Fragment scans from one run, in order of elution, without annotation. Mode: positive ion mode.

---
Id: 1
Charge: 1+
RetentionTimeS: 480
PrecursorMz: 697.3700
m_z: [567.536, 590.501, 609.622, 611.680, 625.843, 636.307, 637.305, 638.241, 639.256, 653.450, 655.304, 659.368, 660.371, 667.280, 679.379, 688.282, 688.980, 697.374]
h: [16, 12, 13, 12, 14, 14, 999, 143, 25, 12, 16, 144, 30, 12, 33, 13, 18, 124]

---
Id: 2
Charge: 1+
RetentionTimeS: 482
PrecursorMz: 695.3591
m_z: [191.242, 438.940, 495.214, 535.186, 607.376, 610.319, 611.200, 621.358, 635.298, 649.445, 651.135, 652.611, 656.814, 663.529, 675.441, 676.519, 677.615, 687.023]
h: [158, 180, 227, 242, 379, 999, 312, 147, 351, 152, 375, 186, 245, 213, 289, 338, 318, 241]

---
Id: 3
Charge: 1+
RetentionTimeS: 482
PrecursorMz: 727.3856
m_z: [181.026, 245.097, 283.109, 313.121, 339.172, 369.184, 370.188, 525.160, 526.161, 557.207, 558.216, 573.158, 613.270, 614.275, 664.730, 669.333, 670.337, 727.386]
h: [25, 17, 26, 79, 17, 416, 42, 19, 19, 212, 24, 14, 875, 175, 13, 999, 263, 31]

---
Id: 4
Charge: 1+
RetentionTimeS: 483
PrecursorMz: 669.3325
m_z: [181.027, 189.032, 227.047, 241.063, 245.094, 257.058, 283.110, 297.126, 313.121, 327.136, 339.173, 353.189, 369.184, 383.199, 501.145, 557.207, 613.271, 669.334]
h: [173, 26, 28, 15, 72, 13, 122, 17, 304, 17, 28, 29, 999, 37, 40, 570, 992, 464]

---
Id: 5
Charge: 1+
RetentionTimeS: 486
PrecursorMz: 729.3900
m_z: [239.964, 308.790, 313.120, 338.683, 369.184, 370.186, 394.040, 502.131, 557.212, 557.876, 558.210, 613.275, 614.274, 615.275, 649.456, 669.335, 670.336, 671.337]
h: [51, 60, 61, 53, 205, 254, 50, 51, 94, 53, 208, 219, 850, 270, 55, 180, 999, 557]

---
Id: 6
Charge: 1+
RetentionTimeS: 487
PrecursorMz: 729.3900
m_z: [669.486, 670.339, 671.318]
h: [221, 999, 198]

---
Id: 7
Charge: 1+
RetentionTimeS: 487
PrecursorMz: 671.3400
m_z: [181.027, 182.030, 245.095, 283.110, 284.114, 313.121, 314.124, 315.127, 369.184, 370.187, 371.190, 557.208, 558.212, 559.214, 613.270, 614.275, 615.277, 671.340]
h: [239, 50, 83, 103, 88, 245, 216, 56, 658, 890, 273, 147, 552, 285, 123, 999, 607, 339]

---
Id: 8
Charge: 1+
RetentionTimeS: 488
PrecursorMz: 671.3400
m_z: [369.197, 370.217, 557.291, 558.235, 559.224, 614.226, 615.130, 671.342]
h: [34, 41, 15, 42, 15, 999, 239, 21]

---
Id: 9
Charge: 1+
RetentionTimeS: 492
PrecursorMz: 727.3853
m_z: [90.038, 114.966, 172.899, 245.022, 283.109, 369.184, 425.307, 425.352, 557.222, 613.270, 669.333, 675.591, 680.637]
h: [40, 52, 52, 48, 55, 274, 41, 58, 82, 815, 999, 53, 45]

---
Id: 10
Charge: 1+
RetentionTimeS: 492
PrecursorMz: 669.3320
m_z: [181.026, 189.032, 227.047, 231.078, 241.063, 245.094, 257.058, 283.110, 297.126, 313.121, 339.173, 353.189, 369.184, 383.199, 501.145, 557.207, 613.270, 669.334]
h: [166, 29, 27, 14, 13, 77, 13, 116, 16, 306, 29, 27, 999, 31, 37, 557, 945, 446]

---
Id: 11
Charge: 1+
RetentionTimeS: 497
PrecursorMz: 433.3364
m_z: [133.084, 134.091, 136.106, 162.111, 163.095, 163.117, 164.101, 190.106, 191.112, 192.096, 204.099, 205.106, 206.112, 223.139, 372.310, 373.316, 414.321, 415.329]
h: [32, 40, 38, 180, 41, 641, 42, 33, 82, 41, 59, 999, 939, 591, 59, 222, 23, 35]

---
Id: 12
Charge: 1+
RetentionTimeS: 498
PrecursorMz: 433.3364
m_z: [163.211, 166.212, 204.161, 205.139, 206.138, 223.149, 372.336, 373.327, 400.375, 401.322, 401.958, 414.361, 415.366, 416.122]
h: [22, 11, 14, 136, 113, 999, 56, 141, 211, 588, 15, 97, 157, 10]

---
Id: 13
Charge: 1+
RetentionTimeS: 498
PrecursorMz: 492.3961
m_z: [102.927, 131.958, 141.017, 163.916, 169.021, 299.366, 406.067, 433.273]
h: [222, 200, 242, 213, 229, 235, 252, 999]

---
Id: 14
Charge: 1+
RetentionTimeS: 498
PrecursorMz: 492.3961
m_z: [343.208, 362.368, 404.432, 429.394, 431.307, 432.371, 433.242, 434.355, 435.275, 436.158, 447.317, 448.446, 450.077, 457.289, 473.322, 474.366, 475.169, 483.537]
h: [168, 150, 164, 167, 159, 497, 659, 618, 166, 183, 850, 318, 157, 497, 745, 932, 999, 630]

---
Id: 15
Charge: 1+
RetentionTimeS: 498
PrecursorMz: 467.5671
m_z: [120.081, 121.087, 131.050, 167.093, 168.097]
h: [354, 523, 13, 999, 26]

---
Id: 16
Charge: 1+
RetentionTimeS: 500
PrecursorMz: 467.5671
m_z: [120.081, 121.080, 167.087, 168.128, 169.163, 209.101, 237.206, 379.336, 407.240, 408.194, 409.195, 411.188, 420.383, 423.045, 431.274, 449.455, 450.308, 451.236]
h: [198, 209, 999, 54, 14, 18, 14, 24, 52, 44, 50, 28, 15, 22, 22, 505, 88, 18]

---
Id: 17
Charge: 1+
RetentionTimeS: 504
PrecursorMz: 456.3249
m_z: [105.045, 136.043, 146.093, 188.068, 192.975, 202.121, 291.011, 303.126, 350.041, 355.924, 371.162, 405.738, 456.325]
h: [6, 7, 25, 7, 6, 5, 5, 5, 5, 6, 39, 5, 999]

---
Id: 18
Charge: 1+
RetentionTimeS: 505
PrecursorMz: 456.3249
m_z: [253.196, 324.088, 325.101, 369.193, 371.127, 393.169, 396.010, 397.072, 398.116, 399.164, 411.331, 412.339, 413.188, 420.360, 421.296, 438.225, 439.312, 447.748]
h: [98, 138, 88, 93, 474, 137, 252, 344, 105, 211, 104, 137, 103, 160, 175, 608, 999, 189]

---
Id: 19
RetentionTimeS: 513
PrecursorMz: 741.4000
m_z: [170.190, 219.147, 220.202, 303.155, 304.190, 389.261, 521.372, 522.368, 523.357, 611.369, 659.406, 667.469, 681.360, 683.373, 697.573, 722.656, 723.441, 724.563]
h: [15, 74, 67, 38, 20, 10, 127, 241, 58, 13, 20, 11, 35, 999, 18, 26, 82, 32]

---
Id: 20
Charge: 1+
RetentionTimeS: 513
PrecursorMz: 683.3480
m_z: [175.016, 181.026, 227.047, 231.079, 259.110, 283.110, 313.121, 339.172, 369.183, 397.214, 487.128, 515.159, 543.192, 571.222, 599.254, 627.285, 655.317, 683.348]
h: [30, 190, 34, 33, 83, 126, 318, 30, 999, 21, 38, 22, 352, 351, 312, 671, 83, 320]

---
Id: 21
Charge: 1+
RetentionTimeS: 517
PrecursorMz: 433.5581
m_z: [90.055, 91.061, 114.066, 133.083, 133.106]
h: [17, 17, 42, 999, 21]

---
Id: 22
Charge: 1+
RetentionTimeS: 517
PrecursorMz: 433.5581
m_z: [90.082, 91.100, 114.071, 133.078, 134.084, 386.869, 414.770, 416.271]
h: [18, 18, 41, 999, 18, 15, 17, 27]

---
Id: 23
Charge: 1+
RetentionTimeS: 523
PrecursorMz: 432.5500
m_z: [133.082, 317.178, 321.041, 322.892, 347.128, 355.255, 370.188, 372.332, 373.221, 374.168, 375.139, 387.234, 389.058, 396.179, 397.260, 400.319, 414.277, 415.221]
h: [671, 34, 125, 84, 26, 31, 26, 74, 30, 35, 35, 38, 60, 64, 92, 27, 187, 999]

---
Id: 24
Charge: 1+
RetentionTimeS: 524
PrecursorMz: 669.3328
m_z: [181.027, 189.032, 227.048, 241.063, 245.095, 257.058, 283.110, 297.126, 313.121, 327.136, 339.173, 353.189, 369.184, 383.200, 501.146, 557.208, 613.271, 669.334]
h: [183, 31, 32, 15, 81, 14, 127, 16, 326, 17, 28, 29, 999, 35, 40, 555, 920, 401]

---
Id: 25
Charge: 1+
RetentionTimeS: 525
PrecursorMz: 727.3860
m_z: [271.094, 415.386, 422.253, 451.474, 471.291, 539.325, 573.702, 607.526, 644.352, 651.505, 667.508, 669.459, 683.433, 685.240, 692.631, 695.391, 709.377, 710.482]
h: [81, 100, 78, 138, 195, 99, 144, 80, 80, 83, 349, 999, 116, 91, 125, 108, 477, 116]

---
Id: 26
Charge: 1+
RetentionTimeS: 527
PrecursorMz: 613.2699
m_z: [175.016, 181.026, 189.032, 227.047, 239.048, 241.063, 245.094, 257.058, 283.110, 297.126, 313.121, 327.136, 353.188, 369.184, 383.199, 501.145, 557.207, 613.270]
h: [18, 72, 47, 52, 23, 21, 87, 22, 134, 27, 999, 28, 17, 289, 20, 84, 822, 376]

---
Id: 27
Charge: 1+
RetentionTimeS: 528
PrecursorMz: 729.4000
m_z: [613.275, 614.387, 637.099, 644.443, 647.011, 655.570, 668.720, 669.393, 670.394, 671.352, 671.992, 673.107, 692.487, 693.637, 697.123, 710.533, 711.558, 712.666]
h: [26, 19, 18, 16, 13, 13, 19, 141, 209, 999, 14, 26, 17, 13, 12, 21, 56, 15]

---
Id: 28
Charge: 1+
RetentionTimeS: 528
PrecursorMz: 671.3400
m_z: [181.026, 182.030, 245.094, 283.110, 284.113, 313.120, 314.124, 315.126, 369.183, 370.186, 371.189, 557.207, 558.211, 559.213, 613.269, 614.273, 615.276, 671.338]
h: [257, 73, 99, 115, 95, 279, 259, 83, 708, 999, 433, 133, 574, 427, 91, 953, 974, 504]

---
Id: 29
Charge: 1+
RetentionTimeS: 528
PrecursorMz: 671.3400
m_z: [369.220, 370.191, 371.215, 557.273, 558.236, 559.239, 575.359, 593.383, 613.546, 614.346, 615.215, 615.872, 621.330, 639.350, 653.507, 654.607]
h: [44, 55, 18, 16, 59, 32, 28, 58, 179, 999, 634, 17, 17, 35, 28, 11]

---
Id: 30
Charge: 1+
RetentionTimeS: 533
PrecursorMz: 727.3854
m_z: [395.149, 397.484, 431.216, 471.075, 500.309, 577.456, 624.402, 631.167, 642.101, 643.085, 647.592, 654.273, 664.730, 667.361, 669.421, 691.540, 698.476, 709.535]
h: [118, 109, 135, 98, 93, 110, 124, 130, 144, 160, 117, 139, 233, 405, 999, 98, 138, 495]

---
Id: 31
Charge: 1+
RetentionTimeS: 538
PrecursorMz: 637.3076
m_z: [147.117, 239.048, 295.110, 337.024, 353.188, 393.087, 469.117, 525.180, 581.242, 581.332, 637.298]
h: [13, 13, 12, 71, 58, 164, 47, 404, 999, 17, 103]

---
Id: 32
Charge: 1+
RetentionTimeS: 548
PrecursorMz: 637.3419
m_z: [147.117, 165.032, 229.100, 239.084, 241.063, 297.126, 337.025, 353.189, 393.088, 469.116, 469.160, 525.159, 525.225, 581.286, 637.344]
h: [11, 142, 25, 21, 75, 121, 20, 999, 47, 13, 18, 69, 228, 903, 978]

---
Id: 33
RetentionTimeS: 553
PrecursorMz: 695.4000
m_z: [200.110, 346.359, 353.188, 581.280, 637.343, 695.396]
h: [11, 11, 59, 143, 999, 613]

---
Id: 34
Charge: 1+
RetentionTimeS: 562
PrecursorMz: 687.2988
m_z: [147.117, 189.030, 189.164, 198.993, 239.047, 245.094, 275.023, 331.087, 369.184, 370.184, 387.150, 519.111, 575.174, 631.237, 687.299]
h: [11, 10, 12, 197, 23, 24, 14, 246, 14, 10, 670, 148, 765, 999, 222]

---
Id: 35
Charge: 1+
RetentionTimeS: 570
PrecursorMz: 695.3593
m_z: [115.064, 137.172, 177.805, 184.074, 190.788, 191.179, 196.143, 242.884, 330.006, 411.999, 438.003, 457.190, 462.808, 475.429, 503.168, 559.032, 621.304, 685.307]
h: [62, 65, 53, 999, 55, 61, 59, 65, 69, 54, 85, 122, 55, 57, 59, 67, 88, 61]

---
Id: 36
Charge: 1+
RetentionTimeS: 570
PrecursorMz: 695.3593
m_z: [184.112, 361.200, 365.049, 457.251, 467.327, 505.218, 534.720, 610.271, 619.358, 621.500, 635.176, 635.861, 637.293, 639.411, 642.427, 676.849, 677.617, 678.710]
h: [999, 212, 178, 311, 202, 162, 170, 300, 244, 231, 603, 204, 813, 625, 150, 381, 430, 192]

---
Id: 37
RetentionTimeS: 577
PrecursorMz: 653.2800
m_z: [99.026, 329.098, 369.183, 385.160, 409.064, 485.096, 541.159, 597.222, 653.283]
h: [13, 92, 17, 40, 70, 17, 350, 999, 751]

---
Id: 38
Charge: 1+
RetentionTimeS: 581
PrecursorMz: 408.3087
m_z: [136.074, 150.089, 164.105, 164.919, 182.907, 206.152, 221.174, 231.823, 248.163, 249.166, 250.179, 266.173, 267.177, 268.179, 337.405, 341.275, 377.847, 390.301]
h: [51, 56, 89, 40, 39, 57, 86, 40, 505, 460, 642, 890, 999, 221, 46, 38, 41, 167]

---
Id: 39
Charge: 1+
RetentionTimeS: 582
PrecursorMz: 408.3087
m_z: [220.159, 221.161, 222.172, 248.179, 249.177, 250.177, 266.182, 267.106, 294.217, 295.246, 334.396, 348.090, 362.279, 363.026, 373.269, 390.250, 391.271, 406.331]
h: [163, 798, 220, 82, 287, 999, 722, 55, 40, 27, 76, 22, 609, 33, 19, 93, 65, 400]

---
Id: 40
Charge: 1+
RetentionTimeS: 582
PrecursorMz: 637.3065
m_z: [133.086, 147.117, 239.047, 295.109, 337.025, 353.187, 393.087, 449.150, 469.117, 525.181, 581.243, 637.306]
h: [8, 15, 8, 6, 50, 8, 146, 34, 30, 202, 579, 999]

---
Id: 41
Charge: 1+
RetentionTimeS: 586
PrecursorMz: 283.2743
m_z: [95.085, 97.101, 100.076, 109.101, 111.117, 114.091, 121.101, 125.096, 128.107, 135.117, 149.133, 163.149, 240.269, 247.243, 248.246, 265.253, 266.249, 283.277]
h: [49, 100, 21, 34, 65, 38, 22, 19, 26, 33, 23, 19, 999, 45, 61, 39, 61, 621]

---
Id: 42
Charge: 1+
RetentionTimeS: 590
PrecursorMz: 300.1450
m_z: [199.171, 225.131, 241.163, 254.321, 255.322, 259.084, 265.271, 271.237, 282.196, 283.171]
h: [44, 25, 97, 38, 83, 39, 27, 22, 312, 999]

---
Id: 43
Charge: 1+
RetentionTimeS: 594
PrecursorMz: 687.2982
m_z: [147.117, 189.164, 198.993, 239.047, 245.095, 275.024, 331.087, 387.150, 519.111, 575.174, 631.237, 687.300]
h: [19, 11, 197, 26, 17, 18, 239, 670, 150, 786, 999, 235]

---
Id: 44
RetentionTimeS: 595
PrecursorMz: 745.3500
m_z: [117.004, 133.087, 184.074, 215.163, 230.099, 313.819, 387.148, 397.176, 577.397, 586.583, 587.365, 607.746, 631.240, 641.209, 680.036, 687.298, 738.138, 745.350]
h: [82, 120, 169, 72, 71, 97, 175, 66, 78, 72, 72, 75, 647, 70, 79, 999, 66, 425]

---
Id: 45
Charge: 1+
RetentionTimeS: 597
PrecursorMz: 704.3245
m_z: [221.212, 273.834, 341.201, 355.688, 356.365, 378.006, 561.287, 569.088, 576.176, 648.291, 651.412, 672.893, 673.610, 686.719, 687.347, 695.288, 696.044]
h: [13, 13, 12, 19, 13, 14, 17, 48, 12, 21, 13, 11, 15, 115, 999, 708, 180]

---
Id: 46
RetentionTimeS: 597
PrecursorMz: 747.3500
m_z: [444.785, 506.205, 561.588, 562.397, 616.717, 633.414, 644.274, 662.117, 687.304, 688.346, 689.312, 690.107, 703.373, 717.093, 728.898, 729.625, 730.602, 739.061]
h: [34, 21, 47, 22, 23, 21, 24, 27, 162, 349, 999, 22, 25, 33, 47, 120, 59, 98]

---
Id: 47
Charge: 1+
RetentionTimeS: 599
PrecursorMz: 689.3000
m_z: [198.993, 200.990, 239.047, 331.086, 332.090, 333.084, 387.150, 388.153, 389.147, 520.116, 521.109, 575.175, 576.177, 577.172, 631.235, 632.240, 633.235, 689.298]
h: [80, 168, 29, 56, 48, 206, 118, 164, 584, 43, 142, 66, 228, 752, 35, 295, 999, 234]

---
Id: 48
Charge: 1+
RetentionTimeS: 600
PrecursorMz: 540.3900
m_z: [104.107, 105.110, 106.110, 125.000, 184.074, 185.077, 186.078, 356.321, 357.326, 522.383, 540.395]
h: [408, 128, 14, 16, 999, 377, 259, 13, 17, 114, 260]

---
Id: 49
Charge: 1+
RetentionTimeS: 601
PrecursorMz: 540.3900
m_z: [184.067, 185.046, 186.064, 520.405, 521.465, 522.382, 523.368]
h: [164, 67, 42, 36, 167, 999, 78]

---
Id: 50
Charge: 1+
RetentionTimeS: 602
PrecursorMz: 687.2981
m_z: [147.117, 198.993, 239.047, 245.094, 275.024, 331.087, 387.150, 519.111, 575.174, 631.236, 687.299]
h: [17, 189, 20, 15, 14, 236, 637, 150, 779, 999, 221]

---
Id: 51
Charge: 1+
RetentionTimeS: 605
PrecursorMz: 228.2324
m_z: [81.100, 102.141, 109.149, 111.145, 128.169, 129.138, 168.037, 169.166, 170.165, 175.202, 186.240, 193.182, 194.054, 210.192, 211.157, 226.231, 228.231]
h: [5, 25, 6, 8, 11, 7, 13, 17, 25, 70, 6, 167, 6, 66, 220, 5, 999]

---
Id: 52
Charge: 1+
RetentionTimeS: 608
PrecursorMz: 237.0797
m_z: [105.036, 113.129, 137.172, 138.136, 153.121, 167.077, 172.164, 177.192, 179.162, 181.195, 191.230, 192.996, 195.125, 201.236, 209.210, 218.225, 219.148, 220.241]
h: [28, 30, 44, 66, 27, 41, 29, 130, 216, 34, 93, 27, 138, 122, 70, 40, 999, 106]

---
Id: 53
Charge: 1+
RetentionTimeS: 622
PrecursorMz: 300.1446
m_z: [157.110, 169.135, 169.965, 212.132, 215.090, 224.887, 227.983, 240.135, 241.013, 242.088, 243.119, 254.234, 255.237, 264.187, 268.216, 282.223, 283.163]
h: [25, 49, 32, 38, 30, 73, 24, 139, 189, 54, 28, 111, 32, 94, 27, 450, 999]

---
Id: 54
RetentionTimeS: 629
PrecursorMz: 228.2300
m_z: [83.088, 124.152, 147.134, 158.159, 169.076, 170.146, 175.190, 182.156, 183.970, 192.226, 193.207, 194.090, 206.106, 210.157, 211.225]
h: [31, 68, 40, 53, 201, 282, 312, 127, 31, 200, 900, 41, 37, 667, 999]

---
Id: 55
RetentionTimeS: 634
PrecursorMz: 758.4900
m_z: [120.966, 199.138, 219.174, 221.085, 251.933, 283.263, 304.320, 357.147, 374.207, 385.273, 399.760, 407.257, 440.169, 505.232, 512.201, 699.919, 744.745, 756.824]
h: [405, 118, 177, 137, 119, 195, 126, 202, 911, 350, 122, 775, 122, 999, 121, 942, 114, 110]

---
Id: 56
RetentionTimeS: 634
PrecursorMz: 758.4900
m_z: [281.081, 374.226, 416.757, 429.100, 433.384, 503.315, 505.233, 673.320, 682.775, 698.295, 698.969, 699.984, 701.232, 702.463, 723.486, 739.561, 740.551, 741.681]
h: [60, 252, 37, 87, 49, 37, 999, 70, 37, 128, 251, 482, 276, 179, 65, 36, 169, 133]

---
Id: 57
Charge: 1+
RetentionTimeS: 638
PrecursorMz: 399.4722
m_z: [115.121, 199.072, 255.217, 267.146, 269.114, 296.354, 299.113, 311.315, 339.324, 341.195, 343.270, 353.348, 357.232, 358.415, 363.240, 376.380, 381.220, 382.297]
h: [26, 95, 66, 38, 20, 28, 608, 131, 56, 34, 29, 46, 19, 999, 26, 82, 159, 43]

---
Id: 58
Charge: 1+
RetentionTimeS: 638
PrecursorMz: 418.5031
m_z: [98.975, 116.053, 172.116, 357.440, 358.275, 358.295, 358.315, 358.360, 358.375, 375.452, 376.457, 377.460]
h: [28, 38, 30, 97, 14, 17, 20, 17, 26, 26, 999, 340]

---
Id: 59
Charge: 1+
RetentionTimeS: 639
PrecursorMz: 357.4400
m_z: [356.293, 356.349, 356.434, 357.148, 357.302, 357.346, 357.440]
h: [39, 5, 114, 57, 18, 6, 999]

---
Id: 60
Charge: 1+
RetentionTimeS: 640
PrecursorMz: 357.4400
m_z: [339.218, 340.145]
h: [999, 635]

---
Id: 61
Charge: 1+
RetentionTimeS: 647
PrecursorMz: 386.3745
m_z: [123.125, 182.120, 183.105, 195.136, 254.291, 255.104, 299.297, 323.152, 325.274, 326.328, 327.263, 329.141, 331.151, 341.324, 350.334, 351.301, 368.266, 369.236]
h: [53, 73, 63, 74, 54, 222, 63, 80, 85, 327, 281, 53, 191, 55, 130, 94, 362, 999]

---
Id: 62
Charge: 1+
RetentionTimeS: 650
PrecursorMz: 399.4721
m_z: [115.053, 188.965, 199.105, 255.239, 267.093, 273.287, 299.131, 300.140, 301.213, 311.302, 339.232, 341.320, 343.229, 353.353, 358.373, 363.219, 381.284, 382.282]
h: [45, 71, 135, 95, 80, 42, 999, 44, 46, 210, 66, 69, 58, 72, 123, 46, 216, 57]

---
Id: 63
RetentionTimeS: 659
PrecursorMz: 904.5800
m_z: [309.200, 341.381, 353.268, 385.406, 524.381, 585.481, 586.320, 635.468, 755.430, 799.592, 800.544, 819.364, 843.716, 844.544, 847.356, 856.698, 886.860, 887.751]
h: [24, 47, 25, 54, 31, 30, 28, 29, 20, 35, 87, 44, 38, 27, 19, 107, 147, 999]

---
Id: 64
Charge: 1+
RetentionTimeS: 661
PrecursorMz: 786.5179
m_z: [311.366, 374.257, 467.029, 468.133, 533.416, 568.361, 636.749, 654.906, 698.236, 701.446, 704.574, 723.451, 726.533, 728.521, 730.408, 750.337, 768.671, 769.623]
h: [461, 461, 318, 564, 511, 233, 267, 243, 253, 622, 409, 556, 634, 451, 277, 276, 571, 999]

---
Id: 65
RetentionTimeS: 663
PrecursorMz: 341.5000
m_z: [123.084, 137.173, 181.143, 183.153, 209.156, 211.159, 223.161, 235.124, 253.167, 267.122, 281.140, 283.173, 285.248, 295.218, 299.174, 305.157, 323.269, 324.297]
h: [124, 104, 170, 124, 356, 110, 126, 96, 209, 177, 407, 122, 132, 108, 135, 132, 999, 118]

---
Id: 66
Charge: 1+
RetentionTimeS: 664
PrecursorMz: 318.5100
m_z: [99.038, 108.145, 127.159, 143.955, 230.055, 244.249, 301.245, 314.721]
h: [98, 210, 999, 109, 70, 106, 73, 67]

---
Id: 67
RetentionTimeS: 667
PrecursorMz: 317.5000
m_z: [118.153, 164.178, 171.928, 191.138, 273.121, 298.809]
h: [355, 221, 383, 999, 387, 408]

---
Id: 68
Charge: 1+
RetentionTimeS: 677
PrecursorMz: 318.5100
m_z: [94.128, 97.090, 157.053, 161.080, 185.081, 203.081, 246.053, 250.295, 301.202, 308.738]
h: [338, 303, 735, 319, 232, 317, 295, 262, 999, 447]

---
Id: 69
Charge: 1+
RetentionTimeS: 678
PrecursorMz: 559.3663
m_z: [240.980, 253.076, 311.143, 427.153, 429.292, 471.317, 474.181, 485.233, 495.715, 499.352, 501.129, 503.318, 515.369, 523.336, 540.696, 541.538, 542.548, 550.399]
h: [143, 107, 101, 125, 144, 128, 119, 122, 88, 396, 310, 926, 154, 159, 147, 999, 571, 136]

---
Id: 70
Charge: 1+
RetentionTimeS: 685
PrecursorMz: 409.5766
m_z: [108.139, 109.123, 110.097, 347.309, 348.712, 351.272, 378.165, 390.719]
h: [76, 999, 28, 14, 56, 11, 43, 38]

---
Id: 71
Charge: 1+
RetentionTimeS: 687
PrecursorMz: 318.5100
m_z: [82.071, 95.112, 122.132, 124.043, 126.107, 127.166, 149.166, 156.171, 157.033, 207.220, 207.868, 222.267, 233.075, 263.107, 285.126, 299.350, 301.105]
h: [86, 999, 66, 55, 108, 632, 59, 47, 73, 163, 78, 75, 57, 51, 66, 56, 237]

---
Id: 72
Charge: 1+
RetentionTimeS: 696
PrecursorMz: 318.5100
m_z: [99.091, 109.059, 124.153, 157.063, 160.127, 169.062, 204.230, 204.893, 206.227, 238.142, 243.171, 259.120, 260.944, 270.340, 276.296, 283.277, 300.118, 301.225]
h: [377, 252, 528, 945, 222, 230, 219, 188, 533, 268, 210, 428, 234, 290, 334, 274, 965, 999]

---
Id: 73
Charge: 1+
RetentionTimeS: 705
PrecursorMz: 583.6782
m_z: [337.179, 453.221, 455.338, 469.303, 495.313, 498.064, 499.113, 509.332, 521.353, 523.262, 524.463, 525.399, 527.311, 539.207, 547.236, 553.164, 565.343, 566.341]
h: [134, 134, 238, 128, 265, 180, 320, 260, 121, 509, 352, 999, 138, 214, 383, 178, 771, 379]

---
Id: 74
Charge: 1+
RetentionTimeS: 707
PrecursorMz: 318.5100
m_z: [98.103, 101.120, 108.133, 126.125, 132.980, 157.110, 164.111, 179.209, 243.003, 247.229, 258.188, 265.298, 267.329, 274.000, 275.174, 296.360, 300.262, 301.240]
h: [144, 95, 137, 150, 141, 408, 92, 87, 228, 103, 118, 97, 216, 88, 273, 114, 452, 999]

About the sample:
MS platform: LTQ Velos ETD
Sample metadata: run type: pooled QC; method: LC-MS/MS lipidomics, positive mode
Study: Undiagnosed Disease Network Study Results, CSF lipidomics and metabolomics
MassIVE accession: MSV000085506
